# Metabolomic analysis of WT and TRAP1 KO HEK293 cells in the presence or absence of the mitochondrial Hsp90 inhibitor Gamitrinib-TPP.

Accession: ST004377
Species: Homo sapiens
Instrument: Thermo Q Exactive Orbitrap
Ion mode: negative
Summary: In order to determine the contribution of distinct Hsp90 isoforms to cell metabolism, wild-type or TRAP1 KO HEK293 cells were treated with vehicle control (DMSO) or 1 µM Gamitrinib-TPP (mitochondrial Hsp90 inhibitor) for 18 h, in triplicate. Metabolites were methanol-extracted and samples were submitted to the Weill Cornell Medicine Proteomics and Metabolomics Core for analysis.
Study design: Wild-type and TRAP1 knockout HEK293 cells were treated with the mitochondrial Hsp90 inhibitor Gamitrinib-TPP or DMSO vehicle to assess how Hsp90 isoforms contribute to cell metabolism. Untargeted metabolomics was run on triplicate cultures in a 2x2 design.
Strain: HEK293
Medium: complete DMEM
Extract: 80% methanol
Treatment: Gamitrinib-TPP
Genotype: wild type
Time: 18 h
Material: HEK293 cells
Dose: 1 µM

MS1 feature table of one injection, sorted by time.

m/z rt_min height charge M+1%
89.043 20.85 5.5e4 - -
89.996 20.85 5.4e4 - -
103.999 20.85 4.9e4 - -
90.020 20.85 3.9e4 1 11
384.972 20.87 2.7e5 1 8
182.964 20.87 2.1e5 1 3
114.020 20.87 1.8e5 1 5
165.986 20.87 1.5e5 1 2
85.004 20.87 1.3e5 - -
84.009 20.87 9.3e4 - -
102.020 20.87 9.0e4 1 4
349.979 20.87 7.5e4 - -
128.035 20.87 7.4e4 1 3
196.984 20.87 7.4e4 - -
166.994 20.87 7.1e4 - -
116.035 20.87 6.9e4 - -
100.004 20.87 6.6e4 - -
126.965 20.87 6.6e4 - -
132.030 20.87 6.3e4 - -
168.989 20.87 6.1e4 - -
89.025 20.87 6.1e4 - -
145.963 20.87 5.4e4 - -
130.015 20.87 4.7e4 - -
97.041 20.87 4.1e4 - -
313.079 20.87 4.1e4 1 16
239.060 20.87 4.0e4 - -
118.015 20.87 4.0e4 - -
118.999 20.87 3.9e4 - -
74.025 20.87 3.7e4 - -
451.976 20.87 3.5e4 - -
141.031 20.87 3.3e4 - -
108.020 20.87 3.2e4 - -
115.015 20.87 3.1e4 - -
127.015 20.87 3.0e4 - -
156.030 20.87 3.0e4 - -
137.036 20.87 2.9e4 - -
112.999 20.87 2.9e4 - -
107.025 20.87 2.8e4 - -
92.026 20.87 2.7e4 - -
106.041 20.87 2.6e4 - -
148.025 20.87 2.6e4 - -
96.970 20.94 3.4e5 - -
94.981 20.94 3.4e5 - -
242.985 20.94 3.3e5 - -
119.035 20.94 2.2e5 - -
146.966 20.94 1.3e5 - -
244.982 20.94 1.1e5 - -
194.906 20.94 9.2e4 - -
109.041 20.94 6.3e4 - -
99.006 20.94 6.0e4 - -
95.025 20.94 5.2e4 - -
136.052 20.94 3.4e4 - -
82.030 20.94 3.4e4 - -
100.986 20.94 3.4e4 - -
91.030 20.94 3.0e4 - -
235.954 20.94 2.6e4 - -
75.009 21.01 2.5e5 - -
117.019 21.01 2.1e5 - -
103.004 21.01 7.8e4 - -
119.035 21.03 2.9e5 1 5
255.233 21.03 1.6e5 - -
86.025 21.03 6.7e4 - -
74.025 21.03 4.4e4 - -
108.020 21.03 3.8e4 - -
87.020 21.03 2.8e4 - -
89.025 21.08 1.2e5 - -
116.929 21.08 1.1e5 - -
85.004 21.08 1.1e5 - -
109.041 21.08 7.4e4 - -
113.036 21.08 7.4e4 - -
111.020 21.08 7.3e4 1 5
95.025 21.08 6.8e4 - -
122.036 21.08 5.2e4 - -
112.986 21.08 4.0e4 - -
235.954 21.08 3.6e4 - -
176.984 21.08 3.6e4 - -
100.986 21.08 3.4e4 - -
112.999 21.08 3.3e4 - -
156.002 21.08 3.1e4 - -
110.036 21.08 2.9e4 - -
78.959 21.08 2.5e4 - -
133.014 21.10 3.3e5 1 5
194.906 21.10 2.0e5 - -
146.966 21.10 1.1e5 - -
165.986 21.10 1.0e5 - -
128.035 21.10 9.8e4 - -
196.984 21.10 5.4e4 - -
125.036 21.10 5.0e4 - -
132.030 21.10 4.7e4 - -
201.026 21.10 4.5e4 1 14
217.003 21.10 4.3e4 - -
181.947 21.10 3.6e4 - -
149.009 21.10 3.2e4 - -
451.976 21.14 3.0e4 - -
137.036 21.17 6.4e4 - -
284.268 21.17 2.7e4 - -
256.237 21.17 2.6e4 - -
96.970 21.21 3.4e5 - -
242.985 21.21 3.4e5 - -
94.981 21.21 3.1e5 - -
